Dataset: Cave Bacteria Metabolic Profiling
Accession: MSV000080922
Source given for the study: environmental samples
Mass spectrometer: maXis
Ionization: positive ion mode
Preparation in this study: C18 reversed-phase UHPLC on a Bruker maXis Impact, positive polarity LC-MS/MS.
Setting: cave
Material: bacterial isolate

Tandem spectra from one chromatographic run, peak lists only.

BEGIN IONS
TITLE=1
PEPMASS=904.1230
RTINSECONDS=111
261.112 7
283.104 39
284.104 7
426.524 7
455.036 6
459.192 7
497.472 6
644.010 100
645.020 14
671.563 8
END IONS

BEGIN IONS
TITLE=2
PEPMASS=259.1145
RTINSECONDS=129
107.050 23
118.065 26
120.083 40
130.063 34
199.090 24
224.115 24
226.098 85
227.103 100
242.128 69
259.111 20
END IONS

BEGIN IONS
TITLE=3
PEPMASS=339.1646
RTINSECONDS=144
107.058 8
110.073 7
129.103 11
134.071 46
135.072 13
164.110 8
176.058 7
180.077 100
263.058 7
295.091 14
END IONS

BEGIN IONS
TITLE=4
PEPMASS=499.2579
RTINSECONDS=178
110.072 25
181.096 23
191.083 22
217.118 100
314.169 48
346.150 44
363.177 48
446.215 33
474.208 89
475.210 25
END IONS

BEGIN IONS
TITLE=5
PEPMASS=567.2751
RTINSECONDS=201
110.072 12
134.071 27
147.073 9
206.129 22
233.140 10
244.103 10
293.160 100
294.161 22
392.226 11
408.178 9
END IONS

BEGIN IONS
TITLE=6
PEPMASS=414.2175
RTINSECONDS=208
120.080 100
126.055 27
126.093 19
130.064 25
195.111 32
217.132 64
245.118 76
255.056 24
342.184 50
412.194 21
END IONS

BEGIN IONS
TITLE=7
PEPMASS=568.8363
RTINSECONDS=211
115.086 9
198.121 8
200.139 9
213.086 14
215.139 9
226.118 32
230.113 100
231.114 11
339.201 16
468.246 17
END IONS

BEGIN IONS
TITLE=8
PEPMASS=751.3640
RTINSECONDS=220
136.077 26
166.085 38
197.126 26
230.113 23
233.128 42
261.125 53
263.137 100
326.171 68
489.232 51
751.355 57
END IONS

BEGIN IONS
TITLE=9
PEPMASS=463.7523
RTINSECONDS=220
120.081 42
169.133 30
195.113 22
197.128 33
217.133 59
245.117 100
342.180 39
358.210 21
427.268 25
455.264 28
END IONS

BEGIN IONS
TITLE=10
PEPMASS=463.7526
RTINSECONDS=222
120.081 41
169.134 24
195.112 17
197.128 24
217.133 55
245.116 100
342.181 37
358.209 14
427.269 15
455.263 27
END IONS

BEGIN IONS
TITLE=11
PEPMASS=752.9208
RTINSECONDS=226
215.138 100
226.118 26
230.113 11
316.185 13
340.161 37
425.247 13
453.243 26
635.352 11
638.346 18
653.359 22
END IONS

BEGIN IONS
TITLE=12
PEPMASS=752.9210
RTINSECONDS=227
215.139 100
216.141 13
226.119 23
230.114 10
316.185 12
340.160 31
453.243 21
636.341 8
638.348 16
653.359 18
END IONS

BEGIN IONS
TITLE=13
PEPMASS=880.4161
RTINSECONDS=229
205.095 40
231.097 71
262.117 74
341.142 66
359.157 58
381.191 87
409.187 58
522.267 66
650.329 64
880.422 100
END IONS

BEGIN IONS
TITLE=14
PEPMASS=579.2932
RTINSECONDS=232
120.082 18
167.079 22
169.095 25
183.149 19
207.111 24
215.140 16
229.153 100
230.158 21
326.203 22
534.215 20
END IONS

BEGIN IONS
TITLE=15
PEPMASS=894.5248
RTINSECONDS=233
244.129 34
325.184 34
339.200 39
468.240 34
567.305 74
581.329 51
680.395 100
779.467 56
780.469 39
894.526 79
END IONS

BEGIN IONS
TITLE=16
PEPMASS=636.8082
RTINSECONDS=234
120.080 12
167.083 25
185.091 16
201.137 15
212.103 28
229.154 100
257.128 11
309.145 13
332.125 10
534.216 28
END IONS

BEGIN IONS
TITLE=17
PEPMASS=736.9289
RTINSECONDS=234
116.070 12
183.147 10
201.139 20
213.123 100
214.125 14
229.133 22
257.128 37
411.203 9
621.339 12
622.342 8
END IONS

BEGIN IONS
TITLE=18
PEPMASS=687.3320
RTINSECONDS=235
167.080 16
183.150 14
212.103 15
217.083 28
229.154 100
230.157 16
282.090 8
309.142 9
440.246 10
534.212 14
END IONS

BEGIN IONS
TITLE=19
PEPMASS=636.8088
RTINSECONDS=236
120.082 26
169.131 20
183.150 21
197.128 21
217.134 24
227.107 27
229.154 100
245.126 40
247.146 32
411.205 22
END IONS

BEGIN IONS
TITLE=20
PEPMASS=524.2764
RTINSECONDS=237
120.080 49
169.132 84
197.129 52
199.108 64
215.138 60
217.134 91
282.157 67
310.155 100
474.740 79
475.243 51
END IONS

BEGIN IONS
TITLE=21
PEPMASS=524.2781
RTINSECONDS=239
169.075 87
169.135 44
181.096 51
215.135 100
225.137 77
282.156 63
310.152 71
395.229 56
411.199 35
475.248 37
END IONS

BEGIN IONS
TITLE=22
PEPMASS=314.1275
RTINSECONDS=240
181.075 18
182.083 100
183.087 17
314.128 15
END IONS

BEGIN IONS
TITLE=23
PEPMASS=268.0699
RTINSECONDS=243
105.034 100
105.067 14
108.086 15
110.073 25
111.060 16
128.049 15
135.087 18
139.085 18
195.092 26
212.127 17
END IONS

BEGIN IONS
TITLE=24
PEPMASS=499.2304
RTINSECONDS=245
211.122 54
255.110 29
259.123 100
260.125 23
356.174 85
357.178 20
370.177 25
402.176 79
403.184 23
499.231 82
END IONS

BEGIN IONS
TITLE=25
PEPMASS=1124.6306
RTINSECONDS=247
197.126 39
244.123 38
342.175 40
583.319 52
781.466 57
827.428 86
828.428 50
926.501 100
927.499 69
1124.632 93
END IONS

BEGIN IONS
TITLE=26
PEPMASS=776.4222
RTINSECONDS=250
169.134 15
197.126 19
230.112 21
245.113 100
246.118 17
296.197 13
331.158 12
395.261 11
496.309 13
583.323 23
END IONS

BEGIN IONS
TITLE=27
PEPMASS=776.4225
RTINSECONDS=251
197.128 23
229.152 26
230.113 27
245.112 100
246.118 17
331.159 17
342.180 20
355.163 20
397.248 23
583.330 33
END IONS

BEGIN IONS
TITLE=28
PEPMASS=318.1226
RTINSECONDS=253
130.089 6
174.057 5
257.091 4
272.121 5
285.085 5
286.103 6
300.113 100
301.116 19
302.116 6
318.123 12
END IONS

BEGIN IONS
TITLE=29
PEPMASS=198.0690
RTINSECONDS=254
98.061 14
130.063 15
131.070 16
154.065 30
155.065 15
165.060 9
170.081 18
173.030 16
181.076 100
182.083 42
END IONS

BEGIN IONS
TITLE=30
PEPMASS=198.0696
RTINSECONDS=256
129.056 13
130.063 12
145.065 14
154.065 59
155.070 14
169.073 15
170.082 16
181.075 100
182.082 69
186.038 38
END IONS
